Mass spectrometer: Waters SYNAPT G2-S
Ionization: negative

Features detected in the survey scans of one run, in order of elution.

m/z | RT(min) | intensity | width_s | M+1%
359.127 | 3.36 | 8.4e3 | 32 | 17
321.149 | 3.36 | 7.4e3 | 24 | -
243.121 | 3.36 | 2.8e3 | 74 | -
381.109 | 3.36 | 2.2e3 | 20 | -
267.131 | 3.41 | 2.0e4 | 12 | 14
341.117 | 3.41 | 1.3e4 | 12 | -
439.151 | 3.41 | 1.1e4 | 20 | 19
555.230 | 3.41 | 8.9e3 | 28 | -
233.040 | 3.41 | 4.8e3 | 24 | -
201.110 | 3.41 | 3.3e3 | 17 | -
541.251 | 3.41 | 2.7e3 | 12 | -
405.165 | 3.41 | 2.6e3 | 17 | -
303.049 | 3.41 | 2.4e3 | 20 | -
441.165 | 3.41 | 2.3e3 | 20 | -
297.038 | 3.41 | 2.0e3 | 17 | -
204.064 | 3.47 | 3.8e4 | 24 | -
363.159 | 3.47 | 2.9e4 | 15 | 17
236.089 | 3.47 | 1.2e4 | 15 | -
431.144 | 3.47 | 2.8e3 | 15 | -
285.129 | 3.47 | 2.7e3 | 15 | -
185.116 | 3.47 | 1.9e3 | 28 | -
245.045 | 3.55 | 5.1e4 | 13 | -
403.152 | 3.55 | 2.4e4 | 20 | 16
449.193 | 3.55 | 8.7e3 | 17 | 21
425.133 | 3.55 | 7.3e3 | 20 | 23
255.131 | 3.55 | 6.0e3 | 15 | -
453.166 | 3.55 | 4.9e3 | 23 | -
393.057 | 3.55 | 3.7e3 | 28 | -
273.039 | 3.55 | 3.6e3 | 23 | -
471.175 | 3.55 | 3.2e3 | 33 | -
253.104 | 3.55 | 3.2e3 | 20 | -
361.143 | 3.61 | 4.1e4 | 17 | 17
383.125 | 3.61 | 1.5e4 | 17 | -
399.158 | 3.61 | 6.4e3 | 36 | -
385.179 | 3.61 | 5.7e3 | 17 | -
347.164 | 3.61 | 3.9e3 | 17 | -
425.172 | 3.61 | 2.7e3 | 21 | 23
135.044 | 3.61 | 2.0e3 | 17 | -
197.080 | 3.69 | 4.1e4 | 16 | -
219.061 | 3.69 | 2.8e4 | 16 | 10
